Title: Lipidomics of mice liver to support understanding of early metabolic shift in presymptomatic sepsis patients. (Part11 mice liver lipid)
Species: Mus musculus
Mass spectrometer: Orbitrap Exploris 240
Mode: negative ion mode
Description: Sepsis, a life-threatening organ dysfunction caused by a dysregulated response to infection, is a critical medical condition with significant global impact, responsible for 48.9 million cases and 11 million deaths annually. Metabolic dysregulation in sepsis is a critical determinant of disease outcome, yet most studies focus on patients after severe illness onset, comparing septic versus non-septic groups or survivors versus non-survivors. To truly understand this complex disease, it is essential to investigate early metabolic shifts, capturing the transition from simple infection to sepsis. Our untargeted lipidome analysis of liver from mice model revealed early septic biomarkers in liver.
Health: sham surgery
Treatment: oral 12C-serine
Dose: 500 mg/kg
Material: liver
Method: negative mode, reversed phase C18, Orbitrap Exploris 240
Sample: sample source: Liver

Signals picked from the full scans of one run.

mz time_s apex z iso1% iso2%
1046.013 593 1.5e5 1 86 -
1063.136 594 1.8e5 1 74 54
341.049 594 4.1e5 - - -
1139.154 594 3.0e5 1 95 98
1113.134 594 1.6e5 1 106 86
1088.163 594 1.5e5 1 109 -
1061.138 594 1.5e5 - - -
947.178 595 3.2e5 1 85 74
372.901 595 1.8e5 - - -
304.914 596 7.5e5 - - -
242.943 596 4.0e5 - - -
440.889 596 2.6e5 - - -
288.936 596 2.3e5 - - -
310.931 596 2.0e5 - - -
221.842 596 2.6e5 - - -
205.840 596 2.1e5 - - -
207.837 596 1.9e5 - - -
378.918 597 1.5e5 - - -
219.845 598 3.9e5 - - -
1021.184 600 6.5e5 - - -
1054.169 600 1.8e5 1 83 -
1019.182 600 4.9e5 1 87 -
1097.199 600 2.5e5 1 79 80
254.957 600 1.5e5 - - -
249.978 602 7.7e5 1 7 -
235.926 602 5.8e5 - - -
239.949 602 5.1e5 - - -
225.897 602 4.1e5 - - -
215.868 602 3.6e5 - - -
217.866 602 2.7e5 - - -
229.920 602 2.0e5 - - -
1082.120 602 1.9e5 1 79 75
229.874 602 1.5e5 - - -
241.946 602 1.5e5 - - -
207.976 602 2.9e5 - - -
204.974 602 2.6e5 - - -
1053.168 602 1.9e5 - - -
945.184 602 1.3e5 1 66 -
766.539 603 8.9e5 - - -
956.536 603 1.8e5 - - -
747.135 603 1.4e5 1 49 -
743.139 604 1.0e6 1 67 60
984.206 604 8.2e5 1 97 49
225.897 604 2.1e5 - - -
239.903 604 1.3e5 - - -
1089.505 604 1.3e5 - - -
221.025 605 1.1e6 - - -
983.205 605 8.0e5 - - -
767.542 605 3.9e5 1 27 -
819.157 605 3.2e5 - - -
982.539 605 2.7e5 - - -
598.100 605 2.1e5 1 39 -
1088.129 605 1.4e5 - - -
988.202 605 1.4e5 - - -
966.565 605 9.2e5 - - -
818.159 605 3.8e5 - - -
746.138 605 2.8e5 - - -
727.108 605 2.0e5 1 71 67
907.207 605 1.9e5 - - -
641.107 605 1.8e5 - - -
968.572 605 1.6e5 1 47 -
555.384 605 1.6e5 - - -
978.525 605 1.4e5 1 74 -
1060.554 605 1.3e5 1 55 -
953.232 605 1.2e5 - - -
817.158 606 4.4e5 - - -
909.205 606 1.4e5 - - -
821.566 607 6.0e5 1 83 36
1003.170 607 3.5e5 - - -
1082.187 607 3.2e5 - - -
1001.173 607 2.9e5 - - -
964.572 607 2.1e5 1 56 -
820.156 607 1.6e5 1 57 -
1074.093 607 1.3e5 - - -
849.111 607 1.3e5 1 68 68
595.101 607 1.1e6 1 59 40
882.553 607 6.8e5 1 45 20
888.550 607 5.3e5 - - -
944.571 607 4.2e5 - - -
880.142 607 4.2e5 1 35 17
807.103 607 3.8e5 1 45 15
203.087 607 3.1e5 - - -
1010.158 607 3.1e5 - - -
992.567 607 2.3e5 1 54 -
1035.561 607 2.2e5 1 45 -
1005.167 607 1.8e5 - - -
951.531 607 1.7e5 - - -
1034.489 607 1.4e5 - - -
941.159 607 1.4e5 1 42 -
1028.536 608 9.6e5 1 63 22
1011.207 608 5.2e5 1 100 80
914.552 608 4.5e5 1 75 -
922.151 608 4.0e5 - - -
1090.507 608 3.3e5 - - -
924.150 608 2.0e5 - - -
201.071 608 1.4e5 - - -
770.570 608 1.3e5 1 65 -
1036.117 609 2.8e5 1 103 109
1072.095 609 2.0e5 - - -
1021.516 609 1.8e5 - - -
